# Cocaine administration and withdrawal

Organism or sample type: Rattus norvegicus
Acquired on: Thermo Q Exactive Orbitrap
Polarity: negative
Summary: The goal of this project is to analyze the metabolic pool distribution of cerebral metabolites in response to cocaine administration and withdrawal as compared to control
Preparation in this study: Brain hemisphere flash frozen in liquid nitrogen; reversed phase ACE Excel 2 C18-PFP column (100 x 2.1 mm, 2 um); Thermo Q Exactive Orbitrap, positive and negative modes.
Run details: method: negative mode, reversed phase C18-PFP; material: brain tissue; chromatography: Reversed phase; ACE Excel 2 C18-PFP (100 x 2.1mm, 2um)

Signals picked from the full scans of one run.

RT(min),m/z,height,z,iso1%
2.93,371.1,9.7e4,1,24
2.93,443.9,9.1e4,1,36
2.93,537.1,7.6e4,1,33
2.93,783.2,6.5e4,1,49
2.94,360.1,5.1e5,1,19
2.94,245.0,3.7e5,1,17
2.94,362.1,1.9e5,1,19
2.94,605.9,1.9e5,1,29
2.94,491.0,7.4e4,1,32
2.94,607.9,6.0e4,1,28
2.95,720.9,2.0e5,1,39
2.95,723.0,1.4e5,1,42
3.00,736.0,5.6e4,1,36
3.01,255.1,6.8e5,1,16
3.01,750.9,2.4e5,1,39
3.02,375.2,6.1e4,1,26
3.08,265.1,1.7e5,1,12
3.10,293.1,9.5e4,1,19
3.13,226.1,1.3e5,1,17
3.14,751.9,4.6e4,1,38
3.14,242.0,9.5e5,1,14
3.14,244.0,9.5e5,1,10
3.14,486.8,3.3e5,1,33
3.14,484.8,1.5e5,1,47
3.14,488.8,1.4e5,1,25
3.14,509.1,7.6e4,1,25
3.15,528.3,1.2e5,1,25
3.29,337.1,7.5e4,1,23
3.46,895.1,5.0e5,-,-
3.46,936.5,6.9e4,1,81
3.47,895.7,2.9e5,1,12
3.47,596.5,6.8e4,-,-
3.53,723.3,1.7e5,-,-
3.53,578.4,6.2e4,-,-
3.53,964.5,6.2e4,1,30
3.54,774.2,8.7e4,-,-
3.54,774.0,9.8e4,-,-
3.58,748.2,4.5e4,-,-
3.60,798.8,4.6e4,-,-
3.62,451.4,1.4e5,1,32
3.62,513.0,1.0e5,1,39
3.71,726.8,5.2e4,-,-
3.75,257.2,5.3e4,1,13
3.76,997.7,4.8e4,1,42
3.81,615.0,8.4e4,-,-
3.83,457.2,5.0e4,1,30
3.84,665.7,7.3e4,1,15
3.91,795.8,5.2e4,1,17
3.92,596.9,1.1e5,1,15
3.92,796.3,6.2e4,1,14
3.95,907.1,4.6e4,1,24
3.96,680.2,1.0e5,-,-
4.08,158.2,2.3e6,1,10
4.08,157.4,5.4e5,-,-
4.08,156.3,8.3e4,-,-
4.11,487.3,8.5e5,1,25
4.11,243.2,2.6e5,1,4
4.11,509.3,1.2e5,1,28
4.11,975.4,9.1e4,1,48
4.11,997.4,4.8e4,1,64
4.13,283.2,2.3e5,1,19
4.18,444.3,1.1e5,1,29
4.40,285.2,4.6e5,1,17
4.45,444.3,6.0e4,1,27
4.46,309.2,7.1e4,1,24
4.46,471.3,5.7e4,1,34
4.52,471.3,1.1e5,1,25
4.53,333.2,1.7e5,1,21
4.61,157.1,5.5e4,1,15
4.62,335.2,7.4e4,1,17
4.65,293.2,5.7e5,1,17
4.67,311.2,8.8e5,1,20
4.67,155.2,8.1e4,-,-
4.67,333.2,8.1e4,1,27
4.68,243.1,1.3e5,1,14
4.70,305.1,6.9e4,1,24
4.71,335.2,4.6e4,1,23
4.81,379.9,1.1e5,1,33
4.81,382.0,6.6e4,1,21
4.82,422.3,9.8e4,1,27
4.86,313.3,3.4e5,1,20
4.87,277.2,5.3e4,1,26
4.89,361.3,5.3e4,1,38
4.91,190.2,6.2e6,1,10
4.91,189.4,9.0e5,-,-
4.91,188.4,1.5e5,-,-
4.91,215.2,5.0e4,1,13
4.93,171.1,5.1e4,1,13
4.94,241.2,3.7e5,1,18
4.95,422.2,8.0e4,1,27
4.98,412.9,8.3e4,1,11
4.99,514.3,1.6e5,1,31
5.00,379.3,1.0e6,1,21
5.00,243.2,2.0e5,1,17
5.01,241.2,2.3e5,-,-
5.01,815.6,4.5e4,-,-
5.02,407.3,8.7e5,1,26
5.02,837.6,1.1e5,1,68
5.02,491.0,9.4e4,1,30
5.03,279.2,5.8e4,1,21
